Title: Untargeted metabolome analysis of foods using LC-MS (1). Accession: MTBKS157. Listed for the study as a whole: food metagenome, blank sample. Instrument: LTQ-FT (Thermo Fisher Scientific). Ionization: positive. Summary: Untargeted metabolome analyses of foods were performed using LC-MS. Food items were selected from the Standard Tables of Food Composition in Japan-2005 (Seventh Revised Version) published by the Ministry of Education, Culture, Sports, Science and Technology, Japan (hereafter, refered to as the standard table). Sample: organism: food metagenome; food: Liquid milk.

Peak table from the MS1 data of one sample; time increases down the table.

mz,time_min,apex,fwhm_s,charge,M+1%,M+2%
1190.049,46.99,2.8e5,10,-,-,-
1268.587,46.99,2.6e5,9,2,107,-
1410.102,46.99,2.6e5,17,-,-,-
915.652,46.99,2.1e5,10,-,-,-
988.865,46.99,1.9e5,12,-,-,-
991.957,47.01,3.4e5,11,-,-,-
846.456,47.01,3.3e5,20,-,-,-
915.805,47.01,3.3e5,10,-,-,-
552.408,47.01,2.7e5,11,-,-,-
991.871,47.01,2.6e5,12,-,-,-
976.760,47.01,2.3e5,11,-,-,-
950.501,47.01,2.2e5,10,-,-,-
394.582,47.01,2.0e5,16,-,-,-
1143.605,47.04,4.0e5,23,-,-,-
1082.225,47.04,4.0e5,13,-,-,-
1082.838,47.04,3.8e5,11,-,-,-
894.780,47.04,3.3e5,15,-,-,-
1029.398,47.04,3.2e5,19,-,-,-
1029.846,47.04,3.0e5,17,-,-,-
1161.279,47.04,2.7e5,8,-,-,-
1322.044,47.04,2.5e5,11,3,126,-
1210.349,47.06,4.1e5,6,-,-,-
1210.644,47.06,3.2e5,16,-,-,-
980.807,47.06,3.1e5,12,-,-,-
995.766,47.06,3.0e5,10,-,-,-
1285.805,47.06,2.6e5,11,-,-,-
1029.494,47.06,2.1e5,8,-,-,-
613.780,47.09,4.0e5,20,-,-,-
1081.946,47.09,3.9e5,13,-,-,-
1100.212,47.09,3.7e5,13,-,-,-
1055.312,47.09,3.5e5,11,-,-,-
994.736,47.09,3.4e5,8,-,-,-
1100.054,47.09,3.0e5,11,-,-,-
1104.775,47.09,2.8e5,11,-,-,-
995.623,47.09,2.7e5,18,-,-,-
1469.935,47.09,2.6e5,10,-,-,-
1040.046,47.09,2.4e5,10,-,-,-
1371.929,47.12,4.0e5,13,-,-,-
789.137,47.12,3.8e5,11,-,-,-
1076.516,47.12,3.6e5,11,-,-,-
958.747,47.14,3.8e5,6,-,-,-
1038.478,47.14,3.5e5,13,-,-,-
980.365,47.14,3.2e5,11,-,-,-
1159.057,47.17,3.8e5,15,-,-,-
987.368,47.17,3.6e5,13,3,189,-
1022.690,47.17,3.4e5,10,-,-,-
1103.903,47.17,3.3e5,11,-,-,-
1138.953,47.20,3.1e5,13,-,-,-
1380.921,47.20,3.0e5,6,-,-,-
1022.745,47.20,2.7e5,13,-,-,-
1142.107,47.20,2.5e5,16,-,-,-
1428.255,47.22,3.6e5,13,-,-,-
1077.671,47.22,3.4e5,13,-,-,-
893.866,47.22,3.4e5,16,-,-,-
1053.912,47.25,3.6e5,16,-,-,-
1202.881,47.28,4.0e5,11,-,-,-
988.034,47.28,3.9e5,23,-,-,-
821.959,47.31,4.0e5,11,-,-,-
1026.845,47.31,3.7e5,16,2,197,-
893.517,47.31,3.6e5,8,-,-,-
1368.865,47.36,3.9e5,8,3,156,-
1013.290,47.39,3.8e5,12,-,-,-
821.796,47.39,3.7e5,9,-,-,-
460.343,47.41,3.7e5,7,-,-,-
1316.586,47.41,3.7e5,13,-,-,-
920.665,47.41,3.4e5,11,-,-,-
789.492,47.44,3.5e5,13,-,-,-
671.960,47.44,3.3e5,45,-,-,-
502.191,47.44,3.1e5,7,-,-,-
613.689,47.44,2.8e5,17,-,-,-
1122.354,47.46,4.0e5,56,-,-,-
1314.049,47.46,3.8e5,16,-,-,-
846.066,47.46,3.8e5,55,-,-,-
839.160,47.46,3.6e5,53,-,-,-
1020.640,47.46,3.2e5,18,-,-,-
483.720,47.46,2.8e5,27,-,-,-
892.993,47.46,2.8e5,15,-,-,-
482.099,47.46,2.7e5,13,-,-,-
1127.760,47.49,3.8e5,10,-,-,-
985.983,47.49,3.6e5,9,3,199,-
518.461,47.49,3.0e5,35,-,-,-
1343.873,47.51,3.1e5,18,-,-,-
1353.988,47.51,2.7e5,27,-,-,-
481.132,47.53,3.7e5,48,-,-,-
615.790,47.53,2.8e5,42,-,-,-
559.448,47.53,2.6e5,13,-,-,-
561.631,47.53,2.3e5,9,-,-,-
1080.941,47.56,3.7e5,12,-,-,-
1074.570,47.58,3.2e5,10,-,-,-
740.023,47.61,3.3e5,10,-,-,-
1140.747,47.63,3.8e5,30,-,-,-
1102.045,47.63,2.8e5,13,-,-,-
1037.722,47.66,4.0e5,27,-,-,-
1157.204,47.66,3.9e5,18,-,-,-
951.252,47.66,3.9e5,22,-,-,-
950.288,47.66,3.1e5,15,2,170,-
1102.283,47.66,2.9e5,18,-,-,-
991.654,47.66,2.5e5,17,-,-,-
1141.798,47.66,2.4e5,12,-,-,-
1426.371,47.68,4.0e5,20,-,-,-
1267.831,47.68,3.7e5,20,-,-,-
1006.522,47.68,3.4e5,14,-,-,-
815.285,47.68,3.3e5,12,-,-,-
1020.790,47.68,2.8e5,14,-,-,-
1342.065,47.71,3.6e5,14,-,-,-
951.581,47.71,2.9e5,15,-,-,-
815.250,47.73,4.0e5,19,-,-,-
1200.579,47.73,3.5e5,8,-,-,-
1200.690,47.73,3.2e5,18,-,-,-
1140.199,47.73,2.0e5,21,2,218,-
1086.425,47.76,3.5e5,12,1,95,-
951.372,47.76,3.4e5,11,-,-,-
1267.382,47.76,3.2e5,14,2,132,-
913.242,47.76,3.1e5,24,-,-,-
913.359,47.76,3.1e5,15,-,-,-
950.253,47.76,2.9e5,31,-,-,-
394.589,47.76,2.8e5,18,-,-,-
1141.895,47.76,2.8e5,10,-,-,-
1426.495,47.76,2.2e5,15,-,-,-
1426.187,47.78,3.8e5,23,-,-,-
552.420,47.78,3.4e5,25,-,-,-
845.516,47.78,3.4e5,27,-,-,-
1037.089,47.78,3.1e5,14,-,-,-
1342.184,47.81,3.5e5,11,-,-,-
991.611,47.81,3.0e5,17,-,-,-
1199.786,47.81,2.6e5,13,-,-,-
999.986,47.81,2.4e5,21,-,-,-
1113.419,47.81,2.2e5,10,-,-,-
1054.877,47.81,2.1e5,18,-,-,-
877.691,47.84,3.2e5,16,-,-,-
950.418,47.84,3.0e5,16,-,-,-
1199.522,47.84,2.1e5,18,-,-,-
1036.498,47.84,2.0e5,16,-,-,-
1036.542,47.84,1.9e5,10,-,-,-
1289.990,47.84,1.6e5,20,-,-,-
1163.728,47.86,3.3e5,16,-,-,-
1085.856,47.86,3.0e5,26,-,-,-
1087.187,47.86,2.9e5,6,-,-,-
1085.710,47.86,2.4e5,16,-,-,-
1058.511,47.89,3.6e5,15,-,-,-
991.477,47.89,3.1e5,15,-,-,-
999.707,47.89,3.0e5,15,-,-,-
1086.094,47.89,2.9e5,7,-,-,-
1058.302,47.89,2.8e5,15,-,-,-
1163.532,47.89,2.7e5,10,2,86,-
1000.042,47.89,2.7e5,23,-,-,-
1058.690,47.89,2.6e5,23,-,-,-
969.775,47.89,2.6e5,13,-,-,-
1292.594,47.89,1.9e5,11,3,196,-
1054.767,47.89,1.9e5,16,-,-,-
1163.626,47.92,3.7e5,8,-,-,-
1058.574,47.92,3.4e5,20,-,-,-
1058.211,47.92,2.9e5,20,-,-,-
845.074,47.92,2.3e5,16,-,-,-
999.653,47.92,2.3e5,20,-,-,-
1418.384,47.92,2.3e5,28,2,203,-
1037.122,47.92,2.0e5,16,-,-,-
991.693,47.92,1.7e5,13,-,-,-
1285.117,47.92,1.6e5,15,-,-,-
970.108,47.92,1.6e5,12,-,-,-
1293.034,47.95,3.4e5,20,-,-,-
1057.845,47.95,3.4e5,12,-,-,-
1058.115,47.95,3.2e5,20,-,-,-
1418.591,47.95,3.1e5,20,-,-,-
1454.412,47.95,3.0e5,15,-,-,-
1141.401,47.95,2.8e5,8,-,-,-
999.874,47.95,2.6e5,18,-,-,-
1319.265,47.95,2.5e5,12,-,-,-
1454.160,47.95,2.5e5,18,-,-,-
1163.427,47.95,2.2e5,10,-,-,-
1454.288,47.95,2.1e5,18,-,-,-
1289.713,47.95,2.0e5,13,-,-,-
1002.179,47.95,1.9e5,15,-,-,-
1199.451,47.95,1.8e5,13,-,-,-
1113.468,47.95,1.7e5,27,-,-,-
1141.849,47.95,1.7e5,12,-,-,-
613.813,47.97,3.7e5,15,-,-,-
991.433,47.97,3.0e5,21,-,-,-
1419.186,47.97,2.3e5,40,-,-,-
1002.332,47.97,2.2e5,8,-,-,-
1419.087,47.97,2.2e5,8,-,-,-
1454.660,47.97,2.1e5,18,-,-,-
1079.763,47.97,2.1e5,27,-,-,-
1267.886,48.00,3.2e5,12,-,-,-
1418.488,48.00,2.6e5,25,-,-,-
947.303,48.00,2.4e5,12,-,-,-
1319.373,48.00,2.0e5,20,-,-,-
1288.679,48.00,2.0e5,10,-,-,-
947.461,48.00,1.6e5,19,-,-,-
947.144,48.00,1.3e5,25,-,-,-
913.320,48.03,2.3e5,16,-,-,-
1036.682,48.03,2.2e5,18,-,-,-
1058.634,48.03,2.1e5,31,-,-,-
1124.667,48.03,2.1e5,27,-,-,-
1097.121,48.03,1.9e5,10,-,-,-
950.166,48.03,1.5e5,10,-,-,-
1418.693,48.06,3.6e5,20,-,-,-
1199.643,48.06,2.6e5,20,-,-,-
999.931,48.06,2.6e5,20,-,-,-
992.997,48.06,2.2e5,13,-,-,-
947.357,48.06,1.5e5,15,-,-,-
795.476,48.08,2.7e5,17,2,105,-
815.142,48.08,2.4e5,12,-,-,-
992.782,48.08,2.0e5,20,-,-,-
992.085,48.08,1.9e5,20,-,-,-
950.334,48.08,1.5e5,17,-,-,-
1201.371,48.11,1.9e5,15,-,-,-
878.113,48.11,1.6e5,14,-,-,-
1140.739,48.11,1.4e5,12,-,-,-
1342.352,48.11,1.4e5,15,-,-,-
1036.542,48.14,2.1e5,12,-,-,-
947.621,48.14,1.9e5,14,-,-,-
1199.918,48.14,1.5e5,10,-,-,-
950.785,48.14,1.5e5,8,-,-,-
1037.630,48.17,2.1e5,24,-,-,-
1036.446,48.17,1.1e5,12,-,-,-
945.720,48.20,2.0e5,21,-,-,-
992.695,48.20,1.9e5,10,-,-,-
1351.031,48.23,3.7e5,16,-,-,-
1350.885,48.23,3.6e5,21,-,-,-
1051.246,48.23,2.8e5,14,-,-,-
1351.315,48.23,2.7e5,17,-,-,-
1182.775,48.23,2.6e5,12,-,-,-
945.819,48.23,2.6e5,16,-,-,-
946.022,48.23,2.6e5,21,-,-,-
1054.660,48.23,1.9e5,32,-,-,-
1182.524,48.26,4.0e5,17,-,-,-
1448.275,48.26,3.6e5,28,-,-,-
1050.690,48.26,3.2e5,12,3,152,-
1351.172,48.26,2.9e5,16,-,-,-
1051.135,48.26,2.9e5,12,-,-,-
946.120,48.26,2.5e5,10,-,-,-
1447.151,48.26,2.2e5,10,-,-,-
1004.251,48.26,2.1e5,14,-,-,-
1055.021,48.26,2.1e5,14,-,-,-
1418.678,48.26,1.7e5,28,-,-,-
914.797,48.26,1.4e5,14,-,-,-
1054.747,48.26,1.3e5,21,-,-,-
1160.218,48.26,1.3e5,10,-,-,-
1052.838,48.29,2.5e5,40,-,-,-
730.954,48.29,2.3e5,14,2,86,-
1213.160,48.29,1.4e5,15,-,-,-
1132.142,48.29,1.0e5,14,-,-,-
1350.743,48.31,4.0e5,12,-,-,-
1351.457,48.31,2.1e5,14,-,-,-
946.221,48.31,2.0e5,14,-,-,-
815.427,48.31,1.9e5,24,-,-,-
901.718,48.31,1.5e5,10,-,-,-
1052.745,48.31,1.3e5,9,-,-,-
1140.092,48.31,1.0e5,14,-,-,-
1182.648,48.34,3.2e5,17,-,-,-
1158.020,48.34,2.8e5,38,-,-,-
965.268,48.34,2.7e5,12,-,-,-
1286.580,48.34,2.7e5,20,3,259,-
901.117,48.34,2.6e5,14,-,-,-
901.518,48.34,2.3e5,9,-,-,-
613.823,48.34,2.0e5,14,-,-,-
1495.515,48.34,1.8e5,9,-,-,-
1054.477,48.34,1.7e5,17,-,-,-
1054.839,48.34,1.7e5,19,-,-,-
1160.122,48.34,1.6e5,17,-,-,-
1054.566,48.34,1.3e5,9,-,-,-
1058.868,48.34,1.3e5,13,-,-,-
891.171,48.34,1.1e5,9,-,-,-
965.435,48.37,3.7e5,13,-,-,-
901.317,48.37,3.2e5,10,-,-,-
1189.328,48.37,3.2e5,21,-,-,-
1189.431,48.37,2.5e5,26,-,-,-
900.917,48.37,2.4e5,10,-,-,-
1495.849,48.37,1.6e5,10,-,-,-
1189.228,48.40,3.5e5,12,-,-,-
1081.304,48.40,2.8e5,15,-,-,-
965.852,48.40,2.5e5,41,-,-,-
1160.024,48.40,2.1e5,17,-,-,-
690.530,48.43,3.9e5,7,-,-,-
1321.257,48.43,3.7e5,13,-,-,-
1486.542,48.43,3.1e5,13,-,-,-
1321.034,48.43,3.1e5,13,-,-,-
1053.657,48.43,2.9e5,34,-,-,-
1485.910,48.43,2.7e5,12,2,154,-
1037.267,48.43,2.4e5,13,-,-,-
1485.787,48.43,1.8e5,10,2,217,-
1356.729,48.43,1.6e5,8,-,-,-
1188.826,48.43,1.2e5,11,-,-,-
748.424,48.43,1.1e5,9,-,-,-
539.596,48.43,8.0e4,12,-,-,-
1486.164,48.46,3.8e5,13,-,-,-
1158.923,48.46,3.7e5,20,-,-,-
1321.367,48.46,3.4e5,8,-,-,-
1320.919,48.46,3.3e5,12,-,-,-
1287.577,48.46,3.3e5,26,-,-,-
1189.129,48.46,3.2e5,15,-,-,-
1080.937,48.46,2.8e5,18,-,-,-
552.430,48.46,2.7e5,16,-,-,-
1189.030,48.46,2.7e5,15,2,81,-
1081.576,48.46,2.3e5,16,-,-,-
1081.484,48.46,2.2e5,14,-,-,-
1189.731,48.46,2.1e5,11,-,-,-
1104.828,48.46,1.6e5,19,-,-,-
1086.807,48.46,1.6e5,21,-,-,-
460.360,48.46,1.6e5,19,-,-,-
826.515,48.48,4.0e5,20,-,-,-
1081.389,48.48,3.7e5,18,-,-,-
1051.876,48.48,2.8e5,19,2,179,-
965.932,48.48,2.5e5,27,-,-,-
965.184,48.48,2.0e5,20,-,-,-
891.556,48.48,1.9e5,14,-,-,-
991.028,48.48,1.8e5,8,-,-,-
1321.586,48.51,3.3e5,13,-,-,-
826.445,48.51,3.3e5,14,-,-,-
1146.910,48.51,1.7e5,13,-,-,-
826.800,48.51,1.7e5,22,-,-,-
1348.910,48.51,1.6e5,44,-,-,-
560.756,48.51,1.6e5,27,-,-,-
674.480,48.51,1.5e5,27,-,-,-
1448.383,48.51,1.3e5,11,-,-,-
1129.400,48.51,1.3e5,20,-,-,-
1157.060,48.54,3.5e5,20,-,-,-
965.771,48.54,3.4e5,24,-,-,-
1159.022,48.54,3.1e5,15,-,-,-
1156.456,48.54,3.0e5,20,-,-,-
394.601,48.54,3.0e5,12,-,-,-
424.951,48.54,2.7e5,16,-,-,-
1188.928,48.54,2.4e5,15,-,-,-
1360.907,48.54,2.4e5,8,-,-,-
460.367,48.54,2.0e5,14,-,-,-
502.212,48.54,2.0e5,22,-,-,-
1207.291,48.54,1.9e5,11,-,-,-
1207.038,48.54,1.6e5,16,-,-,-
562.509,48.54,1.4e5,32,-,-,-
1452.508,48.54,1.3e5,9,-,-,-
450.503,48.54,1.3e5,20,-,-,-
751.768,48.54,1.2e5,29,-,-,-
559.884,48.54,1.2e5,19,-,-,-
1118.865,48.54,1.1e5,16,-,-,-
359.733,48.54,1.1e5,27,-,-,-
964.769,48.56,3.4e5,8,-,-,-
561.194,48.56,3.2e5,20,-,-,-
394.595,48.56,2.2e5,29,-,-,-
1287.680,48.56,1.8e5,14,-,-,-
1360.606,48.56,1.7e5,14,-,-,-
841.123,48.56,1.6e5,19,-,-,-
479.849,48.56,1.6e5,32,-,-,-
483.070,48.56,1.6e5,29,-,-,-
1343.875,48.56,1.3e5,50,-,-,-
520.712,48.56,1.3e5,19,-,-,-
520.335,48.56,1.2e5,19,-,-,-
1418.586,48.56,1.2e5,30,2,141,-
749.420,48.56,1.1e5,9,-,-,-
368.290,48.56,1.1e5,9,-,-,-
1291.567,48.56,9.8e4,17,-,-,-
564.716,48.56,9.5e4,11,-,-,-
826.730,48.59,3.2e5,11,-,-,-
826.587,48.59,2.9e5,16,-,-,-
964.141,48.59,2.5e5,11,-,-,-
826.373,48.59,2.4e5,12,2,63,-
559.449,48.59,1.5e5,29,-,-,-
561.632,48.59,1.5e5,27,-,-,-
840.140,48.59,1.2e5,20,-,-,-
1051.692,48.61,3.7e5,19,-,-,-
1446.753,48.61,3.4e5,16,-,-,-
552.445,48.61,3.1e5,12,-,-,-
1122.354,48.61,2.5e5,24,-,-,-
424.956,48.61,2.0e5,12,-,-,-
826.297,48.61,1.8e5,14,-,-,-
1109.526,48.61,1.8e5,9,-,-,-
518.835,48.61,1.8e5,29,-,-,-
1291.228,48.61,1.7e5,12,-,-,-
891.326,48.61,1.7e5,9,-,-,-
518.461,48.61,1.7e5,27,-,-,-
1015.527,48.61,1.5e5,8,2,74,-
480.490,48.61,1.4e5,32,-,-,-
518.088,48.61,1.3e5,19,-,-,-
519.584,48.61,1.3e5,22,-,-,-
480.169,48.61,1.3e5,19,-,-,-
539.576,48.61,1.0e5,9,-,-,-
539.597,48.61,9.6e4,11,-,-,-
1051.783,48.64,3.3e5,20,-,-,-
1156.219,48.64,3.2e5,14,3,133,-
891.477,48.64,2.5e5,19,-,-,-
1291.349,48.64,2.5e5,11,-,-,-
963.973,48.64,2.4e5,12,-,-,-
1291.120,48.64,2.1e5,12,-,-,-
826.941,48.64,1.7e5,14,-,-,-
889.709,48.64,1.5e5,19,-,-,-
964.390,48.64,1.4e5,9,-,-,-
611.602,48.64,1.1e5,17,-,-,-
449.940,48.64,1.0e5,22,-,-,-
1196.660,48.66,3.5e5,21,-,-,-
424.963,48.66,2.6e5,12,-,-,-
966.020,48.66,2.6e5,19,-,-,-
1196.784,48.66,2.3e5,16,-,-,-
957.025,48.66,2.2e5,11,2,110,-
1063.141,48.66,2.0e5,9,3,250,-
1081.395,48.66,1.9e5,8,-,-,-
1056.825,48.66,1.9e5,8,-,-,-
1366.608,48.66,1.7e5,9,1,115,-
1052.747,48.66,1.5e5,12,-,-,-
964.307,48.66,1.5e5,9,-,-,-
1015.779,48.66,1.4e5,17,-,-,-
